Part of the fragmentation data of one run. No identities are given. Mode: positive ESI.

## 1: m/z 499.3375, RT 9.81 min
140.066:4 283.179:2 374.222:2 480.279:2 496.318:3 497.231:4 497.274:7 497.309:5 497.346:4 499.339:100

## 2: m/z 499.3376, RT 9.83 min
140.067:21 229.039:4 339.225:4 378.261:3 496.349:4 497.277:10 497.317:7 497.358:11 497.412:5 499.338:100

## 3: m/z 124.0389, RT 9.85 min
123.055:12 123.091:6 124.040:100 124.087:82

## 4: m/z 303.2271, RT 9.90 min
91.063:12 121.105:15 139.076:9 153.090:11 223.033:8 227.139:9 264.164:9 269.222:7 285.119:9 303.224:100

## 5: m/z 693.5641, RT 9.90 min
313.273:4 337.167:5 353.255:4 367.315:5 379.281:4 690.449:6 691.387:4 691.435:6 691.478:7 693.563:100

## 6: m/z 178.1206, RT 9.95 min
81.069:8 119.048:11 135.917:8 153.938:5 154.936:5 161.070:9 178.124:100

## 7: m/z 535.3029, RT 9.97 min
119.084:3 132.101:8 171.134:4 282.268:3 397.370:4 491.321:2 515.537:3 532.362:4 533.396:4 535.302:100

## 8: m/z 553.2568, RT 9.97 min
237.090:2 266.277:2 337.201:2 369.177:2 413.202:3 550.366:10 551.309:2 551.369:7 551.420:4 553.254:100

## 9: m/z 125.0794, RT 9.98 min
124.039:100 124.087:80 125.054:6 125.084:26

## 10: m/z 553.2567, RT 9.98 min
120.090:3 196.103:2 279.122:2 419.184:2 499.314:2 550.352:7 551.376:3 551.412:2 551.458:2 553.254:100

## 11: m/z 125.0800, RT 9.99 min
84.055:14 84.957:13 125.082:100

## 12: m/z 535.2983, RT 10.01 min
119.084:38 132.103:8 142.025:24 261.183:6 327.389:7 397.356:9 517.389:7 519.403:8 532.277:8 535.303:100

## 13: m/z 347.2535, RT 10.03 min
93.070:14 123.096:13 297.689:15 301.099:19 304.166:14 311.911:15 344.269:13 345.208:16 345.239:82 347.258:100

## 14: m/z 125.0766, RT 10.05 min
80.046:97 84.963:100 116.970:77

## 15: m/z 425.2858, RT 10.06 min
109.104:1 135.078:1 137.094:2 149.094:3 165.089:22 177.090:2 191.102:2 203.108:1 399.330:2 425.285:100

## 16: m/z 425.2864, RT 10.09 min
83.089:2 95.087:2 149.094:2 165.090:10 177.089:4 191.177:2 317.248:2 345.279:2 357.283:2 425.285:100

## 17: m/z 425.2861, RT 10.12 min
83.090:2 85.981:2 119.090:2 147.122:2 165.089:12 205.034:2 219.136:2 295.361:2 423.417:2 425.286:100

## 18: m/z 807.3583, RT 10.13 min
135.041:9 184.073:11 247.094:38 359.146:32 360.154:7 471.195:25 472.205:7 552.535:32 583.248:10 807.356:100

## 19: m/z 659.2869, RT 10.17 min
339.284:9 340.285:4 363.220:4 440.203:2 495.272:2 551.325:2 639.309:4 655.540:1 657.536:6 659.288:100

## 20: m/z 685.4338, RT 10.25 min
184.075:4 267.062:4 339.288:14 366.303:5 367.277:5 370.220:4 496.268:4 682.473:4 683.451:5 685.434:100

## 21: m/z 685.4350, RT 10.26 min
201.145:3 226.025:4 339.294:6 365.296:8 366.308:11 665.461:6 682.473:4 683.451:5 683.544:4 685.437:100

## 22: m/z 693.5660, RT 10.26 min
339.281:14 351.287:9 366.132:4 485.364:6 581.246:6 637.301:16 659.284:13 690.468:5 691.461:9 693.563:100

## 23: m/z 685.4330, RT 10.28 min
339.285:10 352.286:10 353.297:9 365.300:14 366.303:9 535.919:5 665.477:6 683.486:10 683.540:8 685.436:100

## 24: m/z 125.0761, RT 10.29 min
83.060:35 115.964:100 120.990:79

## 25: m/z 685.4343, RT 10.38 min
313.281:4 339.271:6 351.281:5 352.288:21 353.293:16 354.293:4 355.295:4 683.423:6 683.473:11 685.435:100

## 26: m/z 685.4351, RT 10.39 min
263.171:5 311.292:5 351.281:13 352.284:9 353.291:21 354.284:5 485.367:4 683.466:6 683.555:5 685.437:100

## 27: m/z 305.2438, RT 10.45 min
81.073:4 137.134:3 191.136:3 212.231:5 217.148:3 232.123:4 286.242:3 289.257:4 303.140:4 305.241:100

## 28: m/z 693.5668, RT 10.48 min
184.072:3 351.286:50 352.290:11 353.268:4 365.301:15 366.310:6 381.295:6 691.480:4 691.509:4 693.564:100

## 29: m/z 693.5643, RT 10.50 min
351.286:37 352.287:6 363.284:4 364.284:4 365.303:14 381.299:5 551.493:3 691.422:7 691.509:4 693.562:100

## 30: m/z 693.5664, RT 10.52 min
351.284:38 352.293:7 363.276:3 365.300:22 366.305:4 381.292:8 382.291:3 690.511:4 691.498:4 693.562:100

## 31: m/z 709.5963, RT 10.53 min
351.285:100 352.289:18 353.294:5 381.298:13

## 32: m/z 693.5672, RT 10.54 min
332.294:5 339.287:5 351.285:16 352.288:5 365.299:7 381.295:18 382.297:5 690.558:6 691.515:6 693.566:100

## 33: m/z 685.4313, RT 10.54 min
189.161:4 313.238:5 327.227:7 347.254:4 351.271:5 353.288:6 496.266:4 683.476:4 683.579:4 685.435:100

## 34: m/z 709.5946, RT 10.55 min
349.265:4 351.285:100 352.289:22 353.291:3 381.295:11

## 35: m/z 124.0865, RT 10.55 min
115.968:9 124.086:100

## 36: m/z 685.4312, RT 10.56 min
184.073:5 215.135:11 324.190:5 327.227:9 381.291:7 664.476:7 683.400:5 683.473:7 683.554:8 685.435:100

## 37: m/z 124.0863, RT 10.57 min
122.962:4 123.054:3 123.092:13 124.039:100 124.086:52

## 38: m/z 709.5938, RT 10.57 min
184.071:6 349.270:15 350.271:3 351.284:100 352.286:20 353.291:5 381.297:14 382.302:4 383.304:3 538.529:9

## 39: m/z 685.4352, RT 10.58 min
185.077:5 195.146:4 234.005:4 327.229:9 334.213:5 372.110:4 381.295:13 397.323:4 609.414:4 685.433:100

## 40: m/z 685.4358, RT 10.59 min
187.144:4 326.150:5 327.229:4 328.125:4 611.695:6 682.535:8 683.397:5 683.535:7 683.573:8 685.432:100

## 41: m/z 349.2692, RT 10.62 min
106.065:5 157.097:5 201.090:6 207.175:5 246.135:6 301.190:5 301.215:5 347.153:5 347.251:10 349.267:100

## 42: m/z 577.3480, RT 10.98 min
313.276:15 334.236:43 335.253:23 352.248:27 353.255:12 558.447:13 559.463:12 575.381:16 575.490:12 577.351:100

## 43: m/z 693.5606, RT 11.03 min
299.256:5 353.277:6 370.249:5 551.496:10 608.447:5 621.168:5 664.479:6 690.570:6 691.487:6 693.562:100

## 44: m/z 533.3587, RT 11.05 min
150.009:6 252.053:4 253.118:38 505.360:4 512.327:4 530.378:6 531.323:5 531.344:6 531.402:5 533.361:100

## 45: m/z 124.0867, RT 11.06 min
123.091:14 124.039:54 124.087:100

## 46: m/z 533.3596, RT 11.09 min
121.104:7 187.088:4 210.062:7 253.117:38 254.120:12 301.215:4 439.220:4 467.241:4 531.372:7 533.360:100

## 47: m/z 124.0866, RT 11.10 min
115.973:5 124.087:100

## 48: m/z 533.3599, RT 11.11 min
253.117:50 291.284:7 301.219:9 364.313:8 386.773:7 491.290:7 530.539:8 531.356:19 531.500:10 533.357:100

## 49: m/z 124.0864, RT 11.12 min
84.962:3 124.086:100

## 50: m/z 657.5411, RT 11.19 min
121.066:4 163.062:5 199.033:4 207.031:5 260.094:4 653.576:6 654.512:8 654.603:4 655.525:40 657.546:100

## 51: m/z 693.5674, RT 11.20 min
184.077:5 351.253:4 364.309:6 367.308:6 467.282:4 551.504:11 690.571:8 691.415:6 691.506:6 693.562:100

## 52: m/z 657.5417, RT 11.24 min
123.117:3 159.115:3 176.992:3 282.292:3 439.203:4 650.964:3 654.510:6 655.455:9 655.526:31 657.539:100

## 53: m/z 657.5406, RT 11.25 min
184.068:4 212.127:3 327.072:3 461.403:4 495.283:4 605.466:4 615.755:3 655.456:13 655.531:52 657.543:100

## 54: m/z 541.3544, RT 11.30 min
123.078:4 320.824:13 385.822:5 429.294:4 519.442:4 521.369:4 538.392:6 539.320:6 539.430:7 541.350:100

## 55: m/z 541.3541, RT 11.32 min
426.387:6 520.502:6 538.310:9 538.401:7 538.539:6 539.345:8 539.365:10 539.400:14 539.441:6 541.351:100

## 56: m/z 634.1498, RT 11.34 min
223.061:11 224.058:12 227.042:13 286.007:17 329.242:14 358.065:19 373.096:12 374.099:12 631.448:11 634.155:100

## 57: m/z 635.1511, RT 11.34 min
301.055:5 328.238:7 331.248:4 375.098:9 632.423:5 633.149:100 633.427:6 633.480:20 633.536:8 635.150:50

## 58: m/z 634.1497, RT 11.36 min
223.062:11 224.065:9 321.285:8 328.236:13 330.256:9 631.447:14 631.580:9 632.428:11 632.529:9 634.148:100

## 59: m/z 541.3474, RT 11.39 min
234.085:11 235.089:7 371.262:3 373.304:4 538.317:5 538.411:4 538.524:5 539.290:5 539.434:7 541.346:100

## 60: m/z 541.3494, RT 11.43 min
178.095:2 233.081:3 234.084:10 235.092:5 283.281:3 368.731:4 538.324:4 538.386:5 538.564:2 541.351:100

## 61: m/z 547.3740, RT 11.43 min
80.948:11 119.082:7 163.111:7 211.068:7 253.117:58 254.121:12 264.251:7 544.416:7 545.413:10 547.376:100

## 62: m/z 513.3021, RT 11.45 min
85.104:5 142.031:5 173.089:5 263.102:4 339.288:5 462.254:4 510.853:4 511.345:7 511.387:4 513.302:100

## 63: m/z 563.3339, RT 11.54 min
119.084:11 252.271:9 264.267:10 282.274:15 285.261:8 557.908:8 560.535:8 561.381:16 561.481:10 563.331:100

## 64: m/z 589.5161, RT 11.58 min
147.125:16 151.118:16 186.074:16 223.141:15 264.272:31 292.291:19 587.424:16 587.474:19 587.515:23 589.524:100

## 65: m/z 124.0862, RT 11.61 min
116.969:3 124.086:100

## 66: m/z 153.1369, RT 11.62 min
111.093:10 153.137:100

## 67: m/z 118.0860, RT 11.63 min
101.058:6 118.086:100

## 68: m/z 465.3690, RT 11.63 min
107.085:5 159.117:6 188.906:6 215.181:5 289.990:4 312.091:4 407.366:5 427.387:6 463.373:5 465.368:100

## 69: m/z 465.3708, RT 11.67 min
85.100:4 160.116:5 178.162:4 195.969:4 227.128:4 283.189:5 314.132:6 361.252:5 446.988:4 465.368:100

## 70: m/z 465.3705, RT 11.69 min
81.070:9 83.086:8 99.053:8 207.138:8 275.268:8 415.773:7 423.340:8 449.344:9 463.386:9 465.372:100

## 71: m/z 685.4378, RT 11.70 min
101.094:3 117.094:6 381.942:3 505.338:4 643.306:3 679.448:3 682.534:8 683.501:5 683.572:9 685.439:100

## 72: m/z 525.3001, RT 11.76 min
411.163:4 413.173:5 468.231:9 469.242:11 505.356:4 522.593:49 523.263:5 523.381:6 523.601:22 525.300:100

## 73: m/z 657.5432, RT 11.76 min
151.144:3 200.160:3 235.129:4 449.456:3 495.267:5 654.469:5 654.518:4 655.447:7 655.525:62 657.540:100

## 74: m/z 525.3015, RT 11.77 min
233.058:2 468.232:4 469.234:5 485.366:3 522.489:4 522.596:46 523.390:4 523.476:3 523.602:11 525.302:100

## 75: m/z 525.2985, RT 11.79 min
106.063:7 155.095:6 202.094:6 207.032:6 468.237:10 469.234:7 485.362:6 522.594:57 523.599:30 525.297:100

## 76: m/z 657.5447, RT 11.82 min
143.121:4 203.166:4 247.165:4 472.841:5 498.431:5 614.750:4 654.526:5 655.450:10 655.530:72 657.542:100

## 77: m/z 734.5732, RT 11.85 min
184.073:100 185.077:4 264.261:4 282.275:6 554.514:12 555.521:5 572.528:37 573.530:21 732.554:35 734.565:22

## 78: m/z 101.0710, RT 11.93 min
100.075:29 100.510:5 101.071:100

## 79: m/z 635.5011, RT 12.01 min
123.117:10 283.240:8 328.233:14 330.252:14 331.261:8 495.426:10 633.336:9 633.472:95 633.542:11 635.494:100

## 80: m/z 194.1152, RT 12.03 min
98.037:11 102.946:4 135.044:32 152.112:6 153.135:7 156.967:8 194.114:100

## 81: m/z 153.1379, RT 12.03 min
107.086:11 111.093:13 113.078:10 153.135:100

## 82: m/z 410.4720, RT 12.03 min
97.098:6 116.991:5 226.954:6 264.119:8 273.022:5 275.784:5 384.747:8 391.237:6 408.232:6 410.471:100

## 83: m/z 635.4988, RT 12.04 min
95.086:10 123.123:6 328.240:18 613.980:6 617.549:5 632.485:10 632.570:10 633.479:58 633.549:16 635.502:100

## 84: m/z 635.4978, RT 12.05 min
264.267:5 330.245:6 381.300:5 495.433:8 632.522:8 633.346:7 633.390:6 633.474:52 633.552:6 635.497:100

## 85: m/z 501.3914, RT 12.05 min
111.029:5 159.113:5 181.076:5 228.189:5 240.019:5 456.180:5 498.370:11 499.309:7 499.382:13 501.392:100

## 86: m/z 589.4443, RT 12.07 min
151.110:6 264.267:7 282.275:9 571.501:10 573.522:11 586.430:7 586.492:8 587.435:11 587.505:10 589.444:100

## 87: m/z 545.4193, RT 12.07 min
333.166:5 415.333:5 496.913:7 501.509:5 504.986:5 529.498:5 530.946:4 543.377:12 543.530:7 545.416:100

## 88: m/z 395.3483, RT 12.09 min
85.104:12 95.083:18 121.104:10 133.086:13 141.079:13 147.113:9 210.098:9 267.273:9 333.228:10 395.349:100

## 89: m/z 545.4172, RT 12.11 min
125.093:3 171.066:2 321.284:2 493.744:4 528.648:3 538.257:3 542.435:5 543.361:6 543.400:14 545.416:100

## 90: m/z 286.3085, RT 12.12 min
116.975:53 210.880:100 218.919:60 220.870:80 221.900:53 229.894:92 245.884:60 253.911:65 261.882:65 279.900:60

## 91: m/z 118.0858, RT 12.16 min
114.620:10 118.086:100

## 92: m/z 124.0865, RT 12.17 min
107.055:1 124.086:100

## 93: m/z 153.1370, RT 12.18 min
137.075:12 153.137:100

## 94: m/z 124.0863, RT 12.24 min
83.061:3 124.086:100

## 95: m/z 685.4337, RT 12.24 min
117.092:3 123.118:5 175.133:3 184.070:6 291.213:3 682.537:6 683.365:3 683.437:5 683.554:13 685.439:100

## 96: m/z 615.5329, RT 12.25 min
223.131:11 257.204:20 473.399:12 567.480:15 571.512:11 582.071:12 612.452:13 612.485:24 613.515:100 615.532:100

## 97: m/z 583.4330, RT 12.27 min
109.101:8 149.128:9 235.249:8 264.267:71 265.269:17 282.278:13 564.535:14 565.532:14 581.419:23 583.433:100

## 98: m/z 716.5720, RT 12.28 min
184.074:20 252.265:31 264.268:100 265.271:28 282.272:10 518.493:31 536.504:31 537.518:8 698.556:55 699.567:22

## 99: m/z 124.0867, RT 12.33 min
116.969:1 124.087:100

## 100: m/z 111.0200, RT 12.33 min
88.005:100 89.002:21 97.009:24 100.014:41 106.015:37 109.023:35

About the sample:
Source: Mus musculus
Acquired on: maXis
Preparation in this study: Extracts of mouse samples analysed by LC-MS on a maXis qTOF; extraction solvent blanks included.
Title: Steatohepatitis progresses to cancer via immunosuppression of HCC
